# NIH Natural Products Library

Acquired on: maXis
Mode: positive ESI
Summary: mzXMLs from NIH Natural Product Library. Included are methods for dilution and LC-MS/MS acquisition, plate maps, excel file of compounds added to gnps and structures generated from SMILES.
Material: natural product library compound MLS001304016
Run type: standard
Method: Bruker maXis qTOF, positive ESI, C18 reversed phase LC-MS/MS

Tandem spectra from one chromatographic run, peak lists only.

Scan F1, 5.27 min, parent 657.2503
115.0744 (100), 133.0982 (45), 477.2404 (45), 135.0018 (43), 655.4254 (40), 427.1206 (39), 422.2480 (38), 364.2421 (37), 420.8546 (37), 260.9566 (34), 328.1665 (34), 545.1473 (34), 362.0650 (32), 617.7723 (32), 467.2625 (31), 233.1691 (29), 577.1233 (29), 544.4504 (29)

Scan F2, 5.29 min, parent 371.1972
268.2639 (100), 211.2072 (17), 114.9399 (11), 246.9704 (10), 270.2618 (10), 304.0446 (10), 315.0676 (10), 369.2730 (10), 255.1504 (9), 268.3090 (9), 338.3062 (9), 269.2667 (9), 257.9914 (9), 188.9201 (8), 206.9538 (6), 212.1106 (6), 270.8350 (6), 271.0742 (5)

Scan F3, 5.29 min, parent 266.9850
183.0546 (100), 168.0689 (81), 252.0519 (51), 142.0803 (24), 166.1906 (23), 135.1125 (19), 226.0594 (19), 215.0950 (17), 254.0548 (17), 151.1158 (17), 184.0611 (16), 134.0135 (15), 164.9357 (14), 140.0591 (11), 260.2881 (11), 254.2484 (10), 169.0689 (8), 195.2254 (8)

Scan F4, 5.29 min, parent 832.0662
220.1204 (100), 143.0832 (66), 427.1226 (66), 264.1245 (61), 100.0794 (52), 231.0373 (50), 185.1005 (45), 215.1067 (45), 211.1452 (42), 171.0805 (42), 105.0381 (40), 726.6551 (39), 232.1125 (39), 147.0914 (37), 191.0792 (37), 212.1541 (37), 161.0204 (36), 133.0653 (36)

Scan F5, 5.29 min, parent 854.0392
286.1043 (100), 287.0986 (66), 531.1912 (40), 592.2289 (36), 249.1270 (33), 565.1212 (31), 591.2081 (30), 438.1899 (30), 436.8245 (28), 224.1555 (27), 221.1294 (27), 250.1490 (27), 409.1551 (27), 642.1985 (26), 672.2390 (26), 217.0405 (25), 388.9654 (25), 531.7448 (25)

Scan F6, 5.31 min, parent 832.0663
239.1431 (100), 263.1467 (71), 265.1206 (71), 105.0336 (64), 145.1035 (64), 133.0603 (60), 133.1040 (58), 237.1292 (55), 211.1524 (52), 243.1339 (50), 279.1321 (50), 246.1082 (45), 175.0788 (42), 221.1281 (42), 223.1071 (40), 97.0257 (39), 242.1308 (38), 161.0256 (37)

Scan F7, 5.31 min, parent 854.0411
286.1054 (100), 437.1918 (88), 438.1924 (56), 96.1260 (35), 287.0992 (34), 251.0597 (33), 592.2053 (32), 453.1984 (31), 301.2161 (30), 191.0766 (29), 288.1182 (29), 427.1617 (29), 193.0819 (29), 247.8533 (29), 121.0622 (27), 338.1088 (27), 183.1141 (26), 211.1583 (26)

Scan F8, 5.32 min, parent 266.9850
183.0555 (100), 252.0540 (77), 168.0681 (20), 155.0014 (18), 130.0959 (17), 184.0550 (17), 112.8393 (16), 169.0690 (15), 185.0665 (15), 179.0566 (14), 253.0533 (13), 141.9618 (12), 183.8582 (10), 155.0559 (8), 226.0608 (7), 226.0848 (4)

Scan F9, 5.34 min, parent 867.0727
453.1671 (100), 454.1689 (39), 455.1623 (14), 397.0385 (6), 246.9548 (5), 243.9523 (4), 352.3418 (4), 446.3944 (4), 319.3786 (4), 308.0666 (4), 313.1774 (4), 376.4597 (4), 414.7242 (4), 435.3745 (4), 447.1938 (4), 449.4146 (4), 428.1539 (4), 456.1719 (4)

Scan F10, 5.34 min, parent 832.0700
437.1898 (100), 218.1271 (63), 438.1920 (44), 768.1132 (44), 235.1458 (42), 250.1430 (42), 195.0784 (41), 206.1075 (41), 247.0927 (40), 100.9043 (39), 221.1001 (39), 565.1248 (37), 105.0354 (36), 394.0381 (36), 437.2328 (36), 297.1096 (34), 309.1435 (34), 416.3105 (32)

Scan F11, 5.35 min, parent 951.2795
437.1953 (100), 438.1929 (44), 437.0872 (27), 553.0620 (21), 440.8903 (19), 425.8344 (18), 638.1306 (17), 750.1545 (17), 439.1869 (16), 355.2543 (16), 808.9135 (16), 158.9639 (15), 259.0697 (15), 278.9761 (15), 312.0161 (15), 442.1281 (15), 687.0168 (15), 456.8456 (14)

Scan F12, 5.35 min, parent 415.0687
119.0865 (100), 135.0825 (15), 120.0895 (13), 117.0681 (7), 107.0870 (7), 108.0872 (7), 104.0619 (7), 103.0508 (5), 144.0946 (4), 147.0675 (4), 182.0735 (3), 109.9303 (3), 129.0542 (3), 146.1109 (3), 162.0527 (3), 397.0822 (3), 101.1404 (3), 133.0613 (3)

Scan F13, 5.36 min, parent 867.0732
453.1669 (100), 454.1704 (32), 455.1651 (17), 183.8395 (3), 456.1835 (3), 418.5105 (3), 645.7805 (3), 376.1167 (3), 420.9937 (3), 454.9886 (3), 290.8682 (3), 497.2511 (3), 420.6834 (3), 452.5508 (3), 350.7857 (3), 369.1015 (3), 453.3217 (3), 710.8519 (2)

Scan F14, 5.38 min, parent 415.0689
119.0856 (100), 107.0852 (27), 120.0881 (20), 135.0800 (14), 104.0612 (7), 118.0722 (7), 147.0579 (6), 193.0212 (6), 157.0999 (6), 119.0539 (5), 117.0731 (5), 133.0737 (5), 205.0089 (5), 99.0437 (5), 229.0333 (5), 103.0547 (5), 110.0681 (5), 211.0312 (5)

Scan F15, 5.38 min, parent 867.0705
453.1656 (100), 454.1676 (52), 437.1955 (10), 455.1645 (8), 167.9479 (7), 242.9245 (7), 218.8891 (7), 387.1312 (6), 774.7357 (6), 144.0588 (6), 482.8355 (6), 496.8872 (6), 503.8010 (6), 412.9064 (6), 248.2109 (5), 454.8867 (5), 455.2306 (5), 344.1334 (5)

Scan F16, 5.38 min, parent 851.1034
437.1917 (100), 438.1905 (59), 201.1375 (11), 422.8579 (11), 652.6621 (10), 447.8633 (10), 808.0082 (10), 465.3633 (10), 151.8216 (8), 337.0888 (8), 345.3608 (8), 106.9480 (8), 290.2032 (8), 339.8754 (8), 439.1962 (8), 531.2088 (8), 656.0070 (7), 784.4717 (7)

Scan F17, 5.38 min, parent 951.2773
437.1933 (100), 438.1938 (92), 407.0792 (48), 479.2038 (44), 755.1780 (44), 372.1093 (43), 537.8764 (43), 639.1166 (41), 153.0034 (40), 477.1843 (39), 565.1614 (39), 486.8498 (37), 613.2350 (37), 514.8865 (35), 538.3745 (33), 202.2144 (32), 242.9276 (32), 437.2621 (32)

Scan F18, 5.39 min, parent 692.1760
437.1976 (100), 159.0091 (46), 623.8425 (46), 107.9672 (45), 581.1710 (45), 368.8759 (44), 528.8170 (44), 502.7696 (43), 211.9313 (41), 385.0975 (41), 428.8544 (41), 568.7678 (40), 569.2141 (40), 570.1356 (38), 249.1933 (37), 320.9171 (36), 570.8059 (35), 320.8743 (34)

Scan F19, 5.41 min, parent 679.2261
437.1841 (100), 677.4474 (76), 571.1002 (46), 384.8941 (42), 194.9115 (41), 601.0528 (37), 355.0403 (35), 449.3214 (35), 280.2205 (32), 625.0604 (31), 226.9595 (30), 395.0063 (30), 664.3937 (30), 329.1262 (29), 461.9172 (29), 522.0735 (29), 358.9323 (29), 468.7651 (29)

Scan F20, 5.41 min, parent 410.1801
114.8653 (100), 342.2237 (96), 213.0626 (94), 311.2359 (94), 338.2259 (91), 282.2833 (83), 315.8844 (79), 247.1301 (74), 331.2310 (74), 293.1432 (72), 278.1985 (70), 294.1697 (64), 398.1533 (64), 251.1165 (60), 332.2424 (60), 127.9212 (49), 307.1448 (43), 363.1565 (32)

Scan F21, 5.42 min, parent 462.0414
302.1052 (100), 333.1208 (28), 303.1080 (21), 351.1310 (20), 287.0779 (19), 273.1062 (17), 301.0966 (14), 303.0662 (14), 304.1062 (13), 352.1372 (12), 101.0741 (9), 317.0899 (9), 360.1328 (8), 188.0539 (8), 351.1915 (8), 351.3417 (8), 204.1232 (8), 351.0461 (8)

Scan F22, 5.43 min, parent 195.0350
95.0497 (100), 149.0604 (59), 156.0338 (52), 121.0264 (47)

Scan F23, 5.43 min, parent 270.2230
158.1905 (100), 168.0706 (41), 163.9812 (37), 252.0633 (34), 129.0446 (33), 201.9453 (31), 183.0440 (31), 169.0720 (30), 107.9773 (29), 238.1919 (26), 184.0605 (24), 253.0533 (22), 226.0666 (21), 119.0884 (17), 242.0811 (10), 268.0678 (10)

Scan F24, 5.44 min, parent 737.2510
484.1913 (100), 133.9859 (86), 672.7395 (82), 143.1093 (72), 562.6649 (64), 446.1036 (62), 565.1178 (61), 135.0048 (59), 389.2440 (58), 338.8994 (57), 537.4047 (57), 501.6848 (51), 563.3260 (51), 656.5768 (51), 483.8235 (49), 217.1021 (47), 490.8004 (46), 735.3185 (45)

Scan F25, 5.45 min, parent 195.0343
121.0271 (100), 95.0471 (77), 122.1046 (37), 155.0608 (33), 174.9733 (32), 141.9712 (31), 133.9260 (28), 149.0577 (28), 181.0836 (26), 167.0719 (25), 122.0290 (23), 138.9614 (21), 180.0860 (20), 184.0876 (12)

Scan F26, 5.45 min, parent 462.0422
302.1049 (100), 333.1226 (60), 351.1282 (37), 273.1035 (31), 152.8063 (26), 287.0822 (25), 301.0942 (25), 303.0932 (23), 318.0975 (22), 300.0949 (21), 161.0305 (18), 361.1253 (17), 209.8529 (17), 218.0945 (17), 352.1356 (17), 260.0938 (16), 215.1243 (16), 300.2634 (15)

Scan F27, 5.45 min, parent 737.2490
380.4050 (100), 638.3813 (89), 508.9238 (87), 399.1705 (84), 457.7431 (75), 717.8299 (73), 437.1907 (70), 617.1834 (68), 628.0992 (68), 323.1703 (66), 411.3987 (66), 424.7954 (64), 463.1841 (64), 480.3671 (62), 484.1696 (62), 683.5616 (62), 330.1198 (61), 678.6324 (61)

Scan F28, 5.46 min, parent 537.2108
414.1885 (100), 236.9619 (94), 381.6793 (90), 181.0649 (85), 322.0371 (77), 459.2901 (75), 293.1192 (73), 374.8589 (63), 393.0585 (63), 313.8854 (58), 263.0731 (54), 326.9956 (54), 379.0592 (48), 389.1736 (46), 501.1280 (40), 518.0474 (37), 513.0809 (33), 517.7938 (13)

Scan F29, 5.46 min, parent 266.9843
183.0536 (100), 168.0683 (63), 252.0515 (49), 156.8878 (37), 102.0510 (33), 157.0673 (31), 230.9284 (28), 185.0583 (28), 159.1118 (27), 250.9587 (27), 105.0708 (27), 140.0992 (27), 184.0534 (27), 224.0573 (26), 182.9740 (25), 140.0215 (24), 169.0690 (24), 172.1051 (22)

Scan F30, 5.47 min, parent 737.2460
553.2819 (100), 95.9134 (96), 240.9246 (84), 438.8156 (79), 704.2709 (79), 735.7189 (79), 636.0758 (77), 222.9149 (75), 214.8039 (73), 173.9011 (71), 271.1236 (71), 385.1872 (71), 339.1308 (70), 497.8102 (70), 332.9177 (68), 581.7899 (68), 302.8835 (66), 605.8151 (66)

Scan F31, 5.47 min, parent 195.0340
121.0297 (100), 156.9627 (50), 138.9521 (47), 108.0830 (43), 149.0583 (38), 167.0720 (38), 121.0010 (30), 139.0460 (30)

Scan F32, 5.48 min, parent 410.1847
356.0800 (100), 208.9110 (87), 176.1365 (84), 140.9227 (78), 158.9237 (71), 407.1874 (71), 216.9675 (69), 407.2918 (69), 230.9377 (64), 343.1413 (53)

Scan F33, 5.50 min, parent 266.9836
252.0551 (100), 183.0582 (77), 168.0700 (69), 205.0145 (31), 147.1205 (27), 193.9319 (27), 96.1241 (27), 169.0820 (27), 208.8653 (25), 226.0655 (23), 143.0762 (20), 167.0591 (18), 184.0608 (13), 253.0948 (6)

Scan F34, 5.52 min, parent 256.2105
123.1229 (100), 224.0098 (60), 198.9221 (54), 104.0614 (50), 130.9669 (50)

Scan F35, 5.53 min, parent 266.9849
183.0540 (100), 168.0668 (57), 252.0562 (47), 198.8042 (42), 176.8557 (32), 254.1471 (32), 253.0632 (29), 224.0575 (28), 153.0403 (27), 254.0488 (26), 183.1062 (25), 107.1003 (22), 234.1153 (22), 184.0500 (21), 209.1531 (21), 155.0684 (14), 196.1765 (3)

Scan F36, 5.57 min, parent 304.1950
212.2353 (100), 129.9823 (47), 140.0688 (39), 213.2437 (30), 150.9522 (24), 293.8969 (23), 224.8686 (17), 297.1301 (15)

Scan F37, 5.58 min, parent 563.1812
545.2452 (100), 124.0832 (94), 398.7932 (92), 295.8039 (88), 318.1952 (88), 396.9591 (86), 337.1060 (84), 198.9615 (82), 395.0541 (82), 454.9885 (82), 542.6411 (76), 498.6099 (74), 485.4498 (72), 559.9639 (68), 132.9858 (66), 276.1675 (62), 338.8780 (60), 303.9618 (58)

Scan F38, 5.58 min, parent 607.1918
219.1188 (100), 421.1365 (92), 299.1508 (85), 311.9388 (74), 568.7771 (74), 604.3416 (65), 190.9254 (64), 276.1444 (61), 485.8884 (59), 353.1028 (58), 264.9203 (55), 470.8663 (53), 325.1487 (52), 296.1429 (47), 437.1829 (47), 227.1216 (45), 324.1446 (45), 378.0219 (45)

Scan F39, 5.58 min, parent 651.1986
337.1110 (100), 565.1328 (46), 158.9789 (45), 502.8319 (40), 527.9293 (38), 249.1147 (38), 649.4459 (33), 338.1100 (28), 158.9588 (28), 210.7999 (25), 275.1398 (25), 491.0040 (25), 609.2197 (24), 649.4247 (23), 339.1671 (23), 649.2191 (22), 346.2082 (21), 248.9200 (21)

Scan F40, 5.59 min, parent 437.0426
303.1073 (100), 128.9544 (81), 385.1288 (81), 275.0858 (78), 188.0542 (72), 202.0191 (70), 209.0438 (61), 306.1205 (61), 214.9261 (59), 288.1792 (54), 352.1999 (50), 204.0582 (48), 147.0385 (33), 372.1668 (31), 245.0696 (20), 316.9539 (9)

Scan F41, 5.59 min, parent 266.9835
252.0543 (100), 183.0526 (63), 168.0651 (51), 205.0944 (32), 95.0888 (29), 117.0601 (29), 105.0689 (27), 184.0581 (26), 223.1350 (22), 133.0616 (21), 98.9783 (21), 253.0664 (21), 213.0831 (19), 252.2376 (7), 163.2126 (3)

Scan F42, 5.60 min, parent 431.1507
181.1241 (100), 215.0779 (100), 351.1212 (91), 296.2937 (85), 149.0533 (82), 275.1399 (82), 281.1482 (76), 366.1555 (71), 156.9453 (64), 117.0859 (56), 281.9960 (55), 311.2854 (55), 186.9287 (53), 231.1435 (53), 135.0063 (25), 230.7896 (9)

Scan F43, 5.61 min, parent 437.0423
133.0645 (100), 134.9970 (100), 303.1171 (100), 246.1300 (93), 382.2476 (84), 237.7992 (80), 245.1163 (78), 326.2693 (76), 120.9879 (69), 205.0915 (69), 275.1013 (69), 134.0667 (67), 249.0111 (67), 371.1576 (64), 342.8980 (60), 182.1084 (58), 213.8537 (58), 304.1144 (58)

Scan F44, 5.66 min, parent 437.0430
363.0862 (100), 323.1529 (69), 317.0779 (66), 248.0959 (59), 389.1388 (59), 291.1092 (55), 361.0937 (55), 306.0926 (53), 315.6655 (53), 170.8855 (49), 283.1235 (49), 183.0836 (47), 334.0809 (47), 239.7738 (44), 392.1525 (44), 219.0574 (43), 249.0300 (43), 334.8666 (43)

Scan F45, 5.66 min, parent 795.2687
210.1127 (100), 487.1752 (92), 135.0086 (85), 406.2403 (74), 459.9564 (72), 198.8043 (70), 339.2482 (70), 384.0944 (66), 457.1350 (62), 626.9882 (62), 177.1153 (59), 357.1475 (59), 752.9590 (57), 358.1525 (52), 543.0678 (52), 391.1554 (51), 579.0426 (51), 749.9910 (51)

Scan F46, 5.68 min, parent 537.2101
149.0995 (100), 398.0147 (96), 313.1739 (91), 241.9886 (76), 150.9669 (74), 376.8581 (74), 183.9205 (72), 397.1139 (72), 232.9231 (70), 421.1693 (70), 257.1672 (67), 173.0937 (63), 276.1544 (63), 248.8949 (61), 379.8041 (59), 175.0368 (54), 282.1699 (52), 353.0296 (52)

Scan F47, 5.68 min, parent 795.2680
479.6700 (100), 406.8543 (90), 531.8328 (88), 109.9783 (86), 458.8302 (86), 502.7919 (84), 296.0950 (82), 685.5830 (82), 614.8625 (78), 561.3589 (76), 565.0999 (74), 150.1024 (73), 231.0891 (73), 437.1830 (73), 430.7276 (71), 466.0891 (65), 656.9860 (65), 612.1019 (63)

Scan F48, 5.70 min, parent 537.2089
428.1329 (100), 196.0744 (85), 431.9300 (82), 312.1354 (77), 357.1584 (76), 128.9452 (66), 134.9969 (66), 370.9771 (66), 311.1270 (63), 534.3918 (58), 243.1228 (56), 265.0946 (56), 335.9201 (56), 294.0229 (55), 303.1535 (55), 371.0806 (55), 238.1245 (53), 343.1963 (53)

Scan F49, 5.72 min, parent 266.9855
183.0540 (100), 252.0515 (52), 168.0701 (50), 169.0742 (38), 230.1156 (23), 250.1428 (21), 167.0230 (21), 206.1015 (19), 184.0492 (14), 153.9723 (3)

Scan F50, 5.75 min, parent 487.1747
189.1616 (100), 203.1753 (86), 147.1131 (75), 133.1014 (72), 219.1368 (71), 135.1167 (60), 149.1312 (55), 193.1561 (54), 163.1489 (52), 105.0712 (49), 201.1665 (48), 173.1413 (45), 187.1499 (41), 176.1494 (40), 279.2222 (39), 95.0855 (36), 177.1660 (35), 121.1039 (35)

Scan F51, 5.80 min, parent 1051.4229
537.3916 (100), 538.3879 (80), 158.9916 (56), 334.8564 (51), 369.1361 (47), 670.6777 (41), 129.0494 (39), 798.2789 (39), 701.7333 (39), 727.0966 (37), 371.1579 (36), 740.1583 (36), 799.0944 (35), 363.2480 (34), 158.9615 (33), 408.9044 (33), 616.8681 (33), 726.0129 (32)

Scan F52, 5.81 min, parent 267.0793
98.9849 (100), 183.0509 (33), 252.0531 (18), 168.0721 (15), 169.0716 (12), 251.8519 (10), 154.1724 (8), 155.0584 (7), 227.0645 (7), 156.0663 (7), 157.0649 (7), 184.0688 (7), 192.0711 (6), 147.9908 (6), 211.0802 (6), 224.0574 (6), 141.0621 (5), 135.8307 (4)

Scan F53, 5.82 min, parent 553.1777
289.1531 (100), 233.0933 (86), 290.1454 (40), 259.9481 (38), 167.1028 (37), 390.2071 (37), 158.1818 (36), 251.1070 (36), 135.0062 (34), 177.0222 (29), 234.1030 (28), 377.1090 (28), 302.8904 (27), 386.1799 (27), 220.9373 (25), 227.1664 (24), 180.7919 (24), 249.1146 (24)

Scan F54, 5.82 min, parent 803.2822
537.3954 (100), 538.4016 (35), 539.3986 (16), 107.8534 (12), 208.1698 (9), 449.1485 (9), 625.8071 (9), 370.1535 (8), 539.2108 (8), 312.1425 (8), 416.8180 (8), 369.2198 (8), 381.2636 (8), 252.8985 (8), 485.1163 (8), 326.9023 (7), 384.1175 (7), 575.7423 (7)

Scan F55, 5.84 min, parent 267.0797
98.9843 (100), 183.0561 (66), 105.0728 (22), 154.1822 (21), 155.0608 (21), 168.0712 (21), 106.0708 (21), 252.0633 (20), 166.9124 (18), 203.8220 (18), 253.0549 (18), 133.1027 (17), 214.0922 (15), 140.8754 (15), 252.0223 (14), 119.0798 (13), 183.0952 (13), 184.0552 (13)

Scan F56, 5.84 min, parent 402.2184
283.2631 (100), 284.2751 (58), 179.0113 (17), 198.1532 (15), 154.0883 (14), 193.1233 (14), 316.1992 (14), 285.2586 (13), 269.2521 (13), 331.2092 (12), 231.0948 (12), 282.0124 (12), 287.8985 (11), 295.2014 (11), 146.9394 (9), 136.8602 (9), 256.9084 (9)

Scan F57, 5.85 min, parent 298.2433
213.1439 (100), 242.1864 (98), 291.0375 (78), 105.0708 (73), 183.0979 (67), 173.8826 (64), 186.2407 (42), 186.2189 (40), 159.2072 (24), 170.1576 (9), 260.7861 (9)

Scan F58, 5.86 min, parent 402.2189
283.2655 (100), 284.2617 (66), 231.0798 (26), 95.0868 (23), 122.0849 (19), 209.0839 (19), 121.8629 (18), 331.1731 (18), 399.1588 (17), 285.2773 (15), 113.9627 (14), 293.1841 (12), 211.0252 (5), 281.9156 (2)

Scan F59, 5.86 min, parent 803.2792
537.3887 (100), 388.9971 (26), 538.4046 (25), 673.8092 (21), 128.9498 (20), 298.2494 (17), 666.9041 (17), 537.5206 (17), 334.1898 (16), 226.9522 (15), 465.1954 (15), 637.2205 (15), 801.4736 (14), 260.9277 (14), 392.8575 (14), 539.8303 (14), 493.3130 (13), 197.9128 (13)

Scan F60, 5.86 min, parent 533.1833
200.9539 (100), 493.3263 (95), 202.9649 (77), 105.0015 (75), 325.0050 (75), 330.2502 (75), 436.7957 (74), 227.1904 (72), 442.1781 (60), 495.3131 (60), 272.3407 (54), 155.9097 (51), 245.9489 (51), 452.9612 (51), 514.0961 (47), 371.2341 (44), 419.1659 (40), 438.3486 (39)
